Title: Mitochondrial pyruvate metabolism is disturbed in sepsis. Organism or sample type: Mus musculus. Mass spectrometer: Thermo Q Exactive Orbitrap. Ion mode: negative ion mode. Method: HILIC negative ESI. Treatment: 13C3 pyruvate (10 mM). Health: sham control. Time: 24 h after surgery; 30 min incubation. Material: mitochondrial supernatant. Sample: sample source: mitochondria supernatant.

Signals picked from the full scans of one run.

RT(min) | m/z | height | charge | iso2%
29.28 | 353.198 | 1.8e7 | - | -
29.31 | 212.075 | 5.4e7 | - | -
29.31 | 353.198 | 3.3e7 | 1 | 4
29.32 | 115.921 | 2.4e7 | - | -
29.32 | 311.167 | 1.6e7 | - | -
29.38 | 311.167 | 1.8e7 | 1 | 4
29.43 | 397.225 | 1.8e7 | 1 | 4
29.56 | 212.075 | 5.6e7 | - | -
29.64 | 293.178 | 1.6e7 | 1 | 5
29.74 | 325.182 | 1.1e7 | 1 | -
29.76 | 212.075 | 5.4e7 | - | -
29.81 | 413.300 | 1.4e7 | 1 | 3
29.87 | 344.242 | 3.1e7 | 1 | 4
29.91 | 212.075 | 5.8e7 | - | -
30.22 | 400.305 | 3.0e7 | 1 | 3
30.25 | 354.263 | 1.5e7 | 1 | 2
30.29 | 212.075 | 6.0e7 | - | -
30.34 | 87.045 | 1.8e7 | - | -
30.38 | 212.075 | 6.1e7 | - | -
30.38 | 391.287 | 1.4e7 | - | -
30.41 | 87.045 | 1.9e7 | - | -
30.47 | 415.316 | 1.6e7 | 1 | -
30.48 | 158.118 | 1.0e7 | 1 | -
30.58 | 254.370 | 5.4e7 | 1 | 1
30.58 | 253.364 | 1.2e7 | 1 | -
30.66 | 212.075 | 6.3e7 | - | -
30.68 | 115.921 | 1.5e7 | - | -
30.73 | 87.045 | 1.8e7 | - | -
30.81 | 427.389 | 1.8e7 | 1 | 4
30.93 | 87.045 | 1.8e7 | - | -
31.02 | 212.075 | 6.6e7 | - | -
31.02 | 87.045 | 1.7e7 | - | -
31.20 | 427.389 | 2.6e7 | 1 | 4
31.23 | 212.075 | 6.5e7 | - | -
31.25 | 87.045 | 1.7e7 | - | -
31.31 | 212.075 | 6.7e7 | - | -
31.38 | 87.045 | 1.7e7 | - | -
31.54 | 87.045 | 1.5e7 | - | -
31.60 | 212.075 | 6.6e7 | - | -
31.61 | 115.921 | 1.7e7 | - | -
31.67 | 212.075 | 6.8e7 | - | -
31.67 | 438.358 | 3.4e7 | 1 | -
31.74 | 255.232 | 1.1e7 | - | -
31.80 | 256.235 | 1.4e7 | 1 | -
31.86 | 87.045 | 1.6e7 | - | -
31.88 | 255.232 | 2.2e8 | 1 | -
31.88 | 212.075 | 7.3e7 | - | -
31.89 | 87.045 | 1.8e7 | - | -
31.89 | 115.921 | 1.7e7 | - | -
31.96 | 255.232 | 1.8e8 | - | -
32.01 | 817.577 | 1.0e7 | - | -
32.02 | 87.045 | 1.7e7 | - | -
32.10 | 391.286 | 1.1e7 | - | -
32.28 | 87.045 | 1.6e7 | - | -
32.31 | 391.287 | 1.0e7 | - | -
32.46 | 87.045 | 1.5e7 | - | -
32.47 | 212.075 | 7.2e7 | 1 | -
32.48 | 87.045 | 1.6e7 | - | -
32.56 | 457.400 | 1.1e7 | 1 | -
32.61 | 212.075 | 7.1e7 | - | -
32.69 | 87.045 | 1.6e7 | - | -
32.78 | 212.075 | 7.2e7 | - | -
32.78 | 87.045 | 1.6e7 | - | -
32.81 | 212.075 | 7.2e7 | - | -
32.89 | 115.921 | 1.1e7 | - | -
32.90 | 87.045 | 1.6e7 | - | -
32.92 | 87.045 | 1.5e7 | - | -
32.98 | 212.075 | 7.1e7 | - | -
33.06 | 212.075 | 7.4e7 | - | -
33.12 | 212.075 | 7.3e7 | - | -
33.12 | 87.045 | 1.6e7 | - | -
33.20 | 212.075 | 7.1e7 | - | -
33.21 | 283.263 | 1.1e7 | - | -
33.27 | 212.075 | 7.3e7 | - | -
33.28 | 283.263 | 4.7e7 | 1 | -
33.32 | 283.263 | 5.8e7 | 1 | 2
33.34 | 212.075 | 7.5e7 | - | -
33.34 | 87.045 | 1.6e7 | - | -
33.40 | 283.263 | 5.5e7 | - | -
33.50 | 212.075 | 7.7e7 | - | -
33.58 | 87.045 | 1.5e7 | - | -
33.59 | 212.075 | 7.5e7 | - | -
33.61 | 816.573 | 2.2e7 | - | -
33.68 | 212.075 | 7.7e7 | 1 | 5
33.78 | 87.045 | 1.5e7 | - | -
33.80 | 212.075 | 7.3e7 | - | -
33.87 | 212.075 | 7.6e7 | - | -
33.87 | 87.045 | 1.6e7 | - | -
33.96 | 212.075 | 7.3e7 | - | -
34.01 | 87.045 | 1.6e7 | - | -
34.07 | 87.045 | 1.5e7 | - | -
34.09 | 212.075 | 7.0e7 | - | -
34.14 | 87.045 | 1.5e7 | - | -
34.18 | 115.921 | 1.1e7 | - | -
34.23 | 115.921 | 1.3e7 | - | -
34.28 | 212.075 | 6.8e7 | 1 | -
34.30 | 87.045 | 1.6e7 | - | -
34.30 | 115.921 | 1.4e7 | - | -
34.38 | 141.017 | 3.0e7 | - | -
34.39 | 115.921 | 1.6e7 | - | -
34.40 | 115.921 | 1.7e7 | - | -
34.41 | 141.017 | 4.8e7 | - | -
34.44 | 115.921 | 1.8e7 | - | -
34.48 | 141.017 | 5.4e7 | - | -
34.51 | 141.017 | 6.8e7 | - | -
34.53 | 115.921 | 1.9e7 | - | -
34.56 | 141.017 | 9.2e7 | - | -
34.58 | 115.921 | 1.8e7 | - | -
34.59 | 87.045 | 1.3e7 | - | -
34.59 | 127.001 | 1.2e7 | - | -
34.60 | 141.017 | 1.4e8 | - | -
34.66 | 223.019 | 2.6e7 | - | -
34.67 | 127.001 | 1.1e7 | - | -
34.68 | 141.017 | 1.5e8 | - | -
34.69 | 305.021 | 2.9e7 | 1 | 2
34.69 | 387.024 | 1.4e7 | 1 | 2
34.71 | 115.921 | 1.4e7 | - | -
34.73 | 87.045 | 1.1e7 | - | -
34.75 | 141.017 | 1.5e8 | - | -
34.76 | 87.045 | 1.1e7 | - | -
34.85 | 141.017 | 1.2e8 | - | -
34.86 | 115.921 | 1.7e7 | - | -
34.87 | 87.045 | 1.0e7 | - | -
34.90 | 141.017 | 1.1e8 | - | -
34.99 | 115.921 | 1.7e7 | - | -
35.00 | 201.025 | 2.0e7 | 1 | -
35.10 | 141.017 | 5.5e7 | - | -
35.19 | 141.017 | 4.3e7 | - | -
35.20 | 217.002 | 3.3e7 | - | -
35.33 | 235.973 | 2.6e7 | - | -
35.33 | 232.975 | 1.2e7 | 1 | -
35.36 | 236.971 | 1.1e7 | - | -
35.39 | 235.973 | 2.7e7 | - | -
35.42 | 141.017 | 2.9e7 | - | -
35.46 | 141.017 | 3.1e7 | - | -
35.57 | 141.017 | 2.7e7 | - | -
35.57 | 115.921 | 1.4e7 | - | -
35.69 | 141.017 | 2.4e7 | - | -
35.77 | 115.921 | 1.5e7 | - | -
35.81 | 235.973 | 3.6e7 | - | -
35.82 | 234.975 | 2.8e7 | - | -
35.82 | 115.921 | 1.6e7 | - | -
35.82 | 236.971 | 1.1e7 | - | -
35.86 | 141.017 | 2.2e7 | - | -
35.94 | 141.017 | 2.1e7 | - | -
36.09 | 141.017 | 1.9e7 | - | -
36.17 | 235.973 | 3.6e7 | - | -
36.17 | 115.921 | 1.5e7 | - | -
36.23 | 115.921 | 1.2e7 | - | -
36.26 | 141.017 | 1.7e7 | - | -
36.30 | 115.921 | 1.4e7 | - | -
36.32 | 141.017 | 1.7e7 | - | -
36.41 | 141.017 | 1.7e7 | - | -
36.47 | 235.973 | 3.3e7 | - | -
36.47 | 141.017 | 1.7e7 | - | -
36.49 | 141.017 | 1.5e7 | - | -
36.57 | 141.017 | 1.5e7 | - | -
36.57 | 115.921 | 1.3e7 | - | -
36.74 | 115.921 | 1.3e7 | - | -
36.77 | 235.973 | 4.0e7 | - | -
